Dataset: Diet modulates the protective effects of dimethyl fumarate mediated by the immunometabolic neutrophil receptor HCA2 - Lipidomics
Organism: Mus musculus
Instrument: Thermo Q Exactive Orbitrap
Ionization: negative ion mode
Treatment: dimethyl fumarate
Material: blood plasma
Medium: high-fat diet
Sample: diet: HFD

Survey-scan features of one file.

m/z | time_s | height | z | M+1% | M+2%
634.8892 | 1770 | 3.1e4 | - | - | -
817.5573 | 1780 | 3.3e4 | - | - | -
1108.8946 | 1782 | 3.8e4 | - | - | -
1071.8230 | 1783 | 3.2e4 | - | - | -
537.7692 | 1787 | 3.6e4 | - | - | -
483.7972 | 1787 | 3.2e4 | - | - | -
1044.8342 | 1787 | 3.2e4 | - | - | -
634.8891 | 1791 | 3.4e4 | - | - | -
566.9008 | 1795 | 3.3e4 | - | - | -
1030.8197 | 1802 | 3.5e4 | - | - | -
787.8474 | 1805 | 3.7e4 | - | - | -
735.4600 | 1805 | 3.7e4 | - | - | -
1202.7841 | 1805 | 3.4e4 | - | - | -
634.8890 | 1820 | 3.7e4 | - | - | -
566.9012 | 1820 | 3.4e4 | - | - | -
916.6303 | 1827 | 3.6e4 | - | - | -
1182.9600 | 1846 | 3.3e4 | - | - | -
1044.8341 | 1867 | 3.7e4 | - | - | -
1027.8305 | 1870 | 3.3e4 | - | - | -
1071.8216 | 1883 | 3.3e4 | - | - | -
1269.7704 | 1888 | 3.5e4 | - | - | -
676.3971 | 1890 | 3.1e5 | 1 | 42 | -
686.4260 | 1890 | 3.0e5 | - | - | -
704.4286 | 1890 | 2.1e5 | 1 | 41 | -
648.3658 | 1890 | 1.7e5 | - | - | -
658.3947 | 1890 | 1.6e5 | - | - | -
732.4600 | 1890 | 1.5e5 | - | - | -
760.4910 | 1890 | 1.0e5 | - | - | -
798.5514 | 1890 | 8.0e4 | - | - | -
788.5229 | 1890 | 7.8e4 | - | - | -
666.3683 | 1890 | 7.8e4 | - | - | -
690.4488 | 1890 | 6.3e4 | - | - | -
650.3630 | 1890 | 6.3e4 | 1 | 43 | -
567.8557 | 1890 | 6.0e4 | - | - | -
728.4738 | 1890 | 4.7e4 | 1 | 40 | -
718.4808 | 1890 | 4.7e4 | 1 | 44 | -
662.4181 | 1890 | 4.0e4 | - | - | -
784.5723 | 1890 | 3.9e4 | - | - | -
701.4458 | 1890 | 3.8e4 | - | - | -
569.8544 | 1890 | 3.6e4 | - | - | -
380.9216 | 1890 | 3.4e4 | - | - | -
469.7816 | 1890 | 3.4e4 | - | - | -
673.7447 | 1890 | 3.2e4 | - | - | -
861.8270 | 1890 | 3.1e4 | - | - | -
714.4575 | 1891 | 2.1e5 | 1 | 47 | -
770.5201 | 1891 | 1.1e5 | 1 | 48 | -
756.5408 | 1891 | 4.7e4 | - | - | -
1165.9559 | 1891 | 4.1e4 | - | - | -
882.6463 | 1891 | 4.1e4 | - | - | -
762.4898 | 1891 | 4.0e4 | 1 | 45 | -
722.4310 | 1891 | 4.0e4 | - | - | -
690.4135 | 1891 | 3.6e4 | - | - | -
1081.8021 | 1910 | 3.8e4 | 1 | 59 | -
1071.8225 | 1910 | 3.4e4 | - | - | -
845.5883 | 1920 | 3.2e4 | 1 | 50 | -
688.4302 | 1926 | 3.2e4 | - | - | -
1340.7469 | 1928 | 3.2e4 | - | - | -
1066.8088 | 1931 | 3.7e4 | - | - | -
700.4424 | 1936 | 6.6e4 | - | - | -
1540.7222 | 1947 | 3.8e4 | - | - | -
969.8389 | 1955 | 4.2e4 | - | - | -
1472.7353 | 1955 | 4.0e4 | - | - | -
840.8724 | 1955 | 3.7e4 | - | - | -
1217.7775 | 1974 | 3.6e4 | - | - | -
1147.8154 | 1984 | 3.2e4 | - | - | -
816.5539 | 1993 | 5.5e4 | - | - | -
1165.9602 | 1998 | 4.2e4 | - | - | -
672.4118 | 2000 | 5.1e4 | 1 | 32 | -
1098.8042 | 2001 | 3.2e4 | - | - | -
514.8003 | 2025 | 7.2e4 | - | - | -
502.7807 | 2025 | 3.9e4 | - | - | -
366.8693 | 2027 | 1.1e5 | - | - | -
500.7849 | 2027 | 6.5e4 | - | - | -
366.9057 | 2027 | 5.9e4 | 1 | 23 | -
551.7852 | 2027 | 5.3e4 | - | - | -
434.8934 | 2027 | 3.8e4 | - | - | -
569.8546 | 2027 | 3.2e4 | - | - | -
537.7693 | 2028 | 4.7e4 | - | - | -
674.7253 | 2028 | 3.9e4 | - | - | -
599.8817 | 2028 | 3.5e4 | - | - | -
707.4289 | 2039 | 3.5e4 | - | - | -
697.8880 | 2043 | 3.5e4 | - | - | -
1265.9821 | 2063 | 3.2e4 | - | - | -
1149.7905 | 2065 | 3.5e4 | - | - | -
706.8097 | 2068 | 4.0e4 | - | - | -
516.7961 | 2069 | 4.2e4 | - | - | -
380.8851 | 2069 | 3.9e4 | - | - | -
649.3688 | 2079 | 6.5e4 | - | - | -
734.4584 | 2079 | 5.5e4 | - | - | -
761.4942 | 2079 | 5.5e4 | - | - | -
638.8217 | 2079 | 4.7e4 | - | - | -
799.5544 | 2079 | 4.5e4 | - | - | -
679.3975 | 2079 | 4.4e4 | - | - | -
789.5257 | 2079 | 3.9e4 | - | - | -
823.7356 | 2079 | 3.4e4 | - | - | -
743.4919 | 2080 | 7.5e4 | - | - | -
428.0697 | 2083 | 7.1e4 | - | - | -
733.4631 | 2083 | 6.5e4 | - | - | -
672.4463 | 2083 | 6.4e4 | 1 | 41 | -
701.4811 | 2083 | 5.6e4 | - | - | -
842.7845 | 2083 | 3.7e4 | - | - | -
569.8546 | 2083 | 3.3e4 | - | - | -
638.3370 | 2084 | 4.2e4 | - | - | -
1272.7599 | 2105 | 4.1e4 | - | - | -
1037.8260 | 2109 | 3.7e4 | - | - | -
793.8388 | 2116 | 3.4e4 | - | - | -
688.7414 | 2117 | 3.6e4 | - | - | -
438.0986 | 2124 | 9.7e4 | - | - | -
706.4265 | 2124 | 6.6e4 | - | - | -
826.5836 | 2125 | 6.5e4 | - | - | -
696.3972 | 2125 | 4.1e4 | - | - | -
507.8761 | 2125 | 4.1e4 | - | - | -
872.6173 | 2125 | 4.1e4 | 1 | 46 | -
840.8722 | 2125 | 3.5e4 | - | - | -
746.5120 | 2125 | 3.4e4 | - | - | -
640.3343 | 2125 | 3.2e4 | - | - | -
678.3945 | 2127 | 1.0e5 | - | - | -
1044.8343 | 2130 | 3.2e4 | - | - | -
1258.7446 | 2142 | 3.3e4 | - | - | -
812.6042 | 2146 | 3.3e4 | - | - | -
700.4782 | 2148 | 9.9e4 | - | - | -
728.5096 | 2148 | 7.4e4 | - | - | -
668.3657 | 2148 | 5.2e4 | - | - | -
827.5862 | 2148 | 3.8e4 | - | - | -
1165.9600 | 2150 | 3.7e4 | - | - | -
1326.7344 | 2160 | 3.6e4 | - | - | -
702.8768 | 2161 | 3.6e4 | - | - | -
566.9013 | 2161 | 3.4e4 | - | - | -
634.8895 | 2161 | 3.3e4 | - | - | -
701.4457 | 2168 | 3.3e4 | - | - | -
935.8448 | 2174 | 3.2e4 | - | - | -
774.7968 | 2177 | 3.7e4 | - | - | -
684.7475 | 2177 | 3.5e4 | - | - | -
634.8893 | 2184 | 4.7e4 | - | - | -
929.8203 | 2184 | 3.3e4 | - | - | -
702.8776 | 2184 | 3.2e4 | - | - | -
793.8386 | 2200 | 3.6e4 | - | - | -
503.8819 | 2201 | 4.6e4 | - | - | -
915.8015 | 2201 | 4.0e4 | - | - | -
996.8236 | 2203 | 6.4e5 | 1 | 19 | -
738.8892 | 2203 | 5.4e5 | 1 | 13 | -
670.9022 | 2203 | 5.3e5 | 1 | 13 | -
1064.8106 | 2203 | 5.2e5 | 1 | 21 | -
806.8770 | 2203 | 5.0e5 | 1 | 14 | -
874.8642 | 2203 | 4.8e5 | 1 | 12 | -
942.8522 | 2203 | 4.4e5 | 1 | 20 | -
1132.7983 | 2203 | 4.2e5 | 1 | 26 | 16
452.9229 | 2203 | 4.0e5 | 1 | 9 | -
1010.8400 | 2203 | 3.6e5 | 1 | 17 | -
1146.8151 | 2203 | 3.1e5 | 1 | 27 | -
1200.7850 | 2203 | 2.9e5 | 1 | 36 | -
1268.7720 | 2203 | 2.8e5 | 1 | 32 | -
1282.7886 | 2203 | 2.7e5 | - | - | -
1214.8023 | 2203 | 2.7e5 | 1 | 28 | -
1078.8275 | 2203 | 2.6e5 | 1 | 22 | -
1003.8319 | 2203 | 2.4e5 | - | - | -
571.8498 | 2203 | 2.3e5 | - | - | -
1105.8124 | 2203 | 2.3e5 | - | - | -
1336.7598 | 2203 | 2.2e5 | 1 | 33 | -
352.8536 | 2203 | 2.2e5 | - | - | -
1030.8172 | 2203 | 2.1e5 | - | - | -
383.9822 | 2203 | 2.0e5 | - | - | -
935.8448 | 2203 | 1.9e5 | - | - | -
1350.7754 | 2203 | 1.8e5 | 1 | 33 | -
1037.8263 | 2203 | 1.8e5 | 1 | 28 | -
758.8671 | 2203 | 1.8e5 | - | - | -
1071.8188 | 2203 | 1.6e5 | - | - | -
1418.7655 | 2203 | 1.6e5 | - | - | -
1404.7473 | 2203 | 1.6e5 | 1 | 44 | -
420.8413 | 2203 | 1.5e5 | - | - | -
799.8685 | 2203 | 1.5e5 | - | - | -
1486.7484 | 2203 | 1.5e5 | - | - | -
765.8745 | 2203 | 1.5e5 | - | - | -
833.8626 | 2203 | 1.4e5 | - | - | -
1472.7307 | 2203 | 1.4e5 | - | - | -
532.0203 | 2203 | 1.3e5 | - | - | -
1166.7896 | 2203 | 1.3e5 | 2 | 74 | -
458.0013 | 2203 | 1.2e5 | - | - | -
1024.8580 | 2203 | 1.2e5 | - | - | -
888.8816 | 2203 | 1.2e5 | - | - | -
976.8472 | 2203 | 1.2e5 | - | - | -
1065.3097 | 2203 | 1.2e5 | 2 | 92 | -
1234.7759 | 2203 | 1.2e5 | - | - | -
731.8812 | 2203 | 1.1e5 | - | - | -
752.9053 | 2203 | 1.1e5 | - | - | -
867.8564 | 2203 | 1.1e5 | - | - | -
690.8796 | 2203 | 1.0e5 | - | - | -
1343.7677 | 2203 | 9.8e4 | - | - | -
616.9302 | 2203 | 9.8e4 | - | - | -
1038.3256 | 2203 | 9.4e4 | - | - | -
1316.7835 | 2203 | 9.3e4 | - | - | -
1092.8438 | 2203 | 9.1e4 | - | - | -
1248.7964 | 2203 | 8.9e4 | - | - | -
908.8585 | 2203 | 8.7e4 | - | - | -
956.8688 | 2203 | 8.3e4 | - | - | -
1622.7206 | 2203 | 8.2e4 | - | - | -
963.3294 | 2203 | 8.2e4 | - | - | -
1031.3150 | 2203 | 8.1e4 | - | - | -
1432.7802 | 2203 | 7.7e4 | - | - | -
697.8868 | 2203 | 7.5e4 | - | - | -
537.7689 | 2203 | 7.3e4 | - | - | -
1160.8303 | 2203 | 7.3e4 | - | - | -
1608.7118 | 2203 | 7.3e4 | - | - | -
1554.7382 | 2203 | 6.8e4 | - | - | -
606.0396 | 2203 | 6.2e4 | - | - | -
1228.8157 | 2203 | 4.6e4 | - | - | -
565.8003 | 2203 | 4.3e4 | - | - | -
1448.7516 | 2203 | 3.5e4 | - | - | -
602.9143 | 2206 | 6.1e5 | 1 | 13 | -
534.9265 | 2206 | 4.1e5 | 1 | 11 | -
969.8382 | 2206 | 2.1e5 | - | - | -
962.8286 | 2206 | 1.7e5 | - | - | -
384.9351 | 2206 | 1.6e5 | - | - | -
894.8429 | 2206 | 1.5e5 | - | - | -
826.8546 | 2206 | 1.5e5 | 2 | 53 | -
1173.7988 | 2206 | 1.4e5 | 1 | 33 | -
1139.8066 | 2206 | 1.4e5 | 2 | 78 | -
901.8503 | 2206 | 1.2e5 | - | - | -
1207.7950 | 2206 | 1.2e5 | - | - | -
820.8928 | 2206 | 1.2e5 | - | - | -
1044.8348 | 2206 | 1.1e5 | - | - | -
1098.8044 | 2206 | 1.1e5 | - | - | -
1241.7855 | 2206 | 9.8e4 | - | - | -
1275.7800 | 2206 | 9.5e4 | - | - | -
1310.7638 | 2206 | 8.6e4 | - | - | -
772.8828 | 2206 | 7.9e4 | - | - | -
902.8380 | 2206 | 6.9e4 | - | - | -
548.9422 | 2206 | 6.8e4 | - | - | -
840.8707 | 2206 | 6.8e4 | - | - | -
1106.7982 | 2206 | 6.3e4 | - | - | -
1452.7542 | 2206 | 6.1e4 | - | - | -
916.8526 | 2206 | 5.4e4 | - | - | -
1364.7827 | 2206 | 5.1e4 | - | - | -
604.8729 | 2206 | 4.8e4 | - | - | -
736.8299 | 2206 | 4.6e4 | - | - | -
868.3568 | 2206 | 4.3e4 | - | - | -
1306.7508 | 2206 | 4.0e4 | - | - | -
1500.7573 | 2206 | 3.7e4 | - | - | -
1188.8054 | 2206 | 3.6e4 | - | - | -
1120.8138 | 2206 | 3.5e4 | - | - | -
672.8608 | 2206 | 3.4e4 | - | - | -
762.8504 | 2208 | 2.8e5 | - | - | -
694.8630 | 2208 | 2.7e5 | - | - | -
830.8383 | 2208 | 2.4e5 | - | - | -
626.8755 | 2208 | 2.2e5 | - | - | -
898.8262 | 2208 | 2.2e5 | - | - | -
558.8879 | 2208 | 1.7e5 | - | - | -
966.8131 | 2208 | 1.6e5 | - | - | -
492.9158 | 2208 | 1.1e5 | - | - | -
844.8546 | 2208 | 1.0e5 | - | - | -
980.8297 | 2208 | 9.5e4 | - | - | -
630.8870 | 2208 | 9.3e4 | - | - | -
698.8741 | 2208 | 8.7e4 | - | - | -
560.9033 | 2208 | 8.5e4 | - | - | -
850.9016 | 2208 | 8.4e4 | - | - | -
776.8667 | 2208 | 8.3e4 | - | - | -
834.8489 | 2208 | 7.4e4 | - | - | -
782.9148 | 2208 | 7.4e4 | - | - | -
714.9277 | 2208 | 6.5e4 | - | - | -
918.8910 | 2208 | 5.4e4 | - | - | -
708.8799 | 2208 | 5.2e4 | - | - | -
988.8324 | 2208 | 4.7e4 | - | - | -
1036.8063 | 2208 | 3.4e4 | - | - | -
1206.7732 | 2208 | 3.2e4 | - | - | -
766.8614 | 2210 | 8.3e4 | - | - | -
712.8909 | 2211 | 3.5e4 | - | - | -
819.9103 | 2211 | 3.4e4 | - | - | -
887.8979 | 2212 | 3.6e4 | - | - | -
1023.8725 | 2212 | 3.4e4 | - | - | -
650.8712 | 2214 | 4.5e4 | - | - | -
547.9598 | 2214 | 3.7e4 | - | - | -
751.9222 | 2214 | 3.3e4 | - | - | -
615.9473 | 2214 | 3.2e4 | - | - | -
483.7982 | 2215 | 1.5e5 | - | - | -
469.7825 | 2215 | 1.4e5 | - | - | -
500.7860 | 2215 | 9.5e4 | - | - | -
498.7859 | 2215 | 7.2e4 | - | - | -
512.8017 | 2215 | 6.8e4 | - | - | -
674.7277 | 2215 | 6.4e4 | - | - | -
465.7881 | 2215 | 5.3e4 | - | - | -
479.8040 | 2215 | 4.2e4 | - | - | -
688.7435 | 2215 | 3.9e4 | - | - | -
670.7330 | 2215 | 3.4e4 | - | - | -
557.8353 | 2215 | 3.4e4 | - | - | -
718.8595 | 2216 | 3.2e4 | - | - | -
469.7837 | 2227 | 5.8e4 | - | - | -
483.7997 | 2227 | 4.9e4 | - | - | -
469.7837 | 2244 | 7.0e4 | - | - | -
483.7997 | 2244 | 6.6e4 | - | - | -
500.7875 | 2244 | 3.4e4 | - | - | -
483.7989 | 2250 | 1.2e5 | - | - | -
469.7831 | 2250 | 1.1e5 | - | - | -
497.8147 | 2250 | 5.3e4 | - | - | -
352.8549 | 2250 | 4.8e4 | - | - | -
670.7342 | 2250 | 4.4e4 | - | - | -
413.7932 | 2250 | 3.9e4 | - | - | -
498.7871 | 2250 | 3.5e4 | - | - | -
366.8707 | 2250 | 3.5e4 | - | - | -
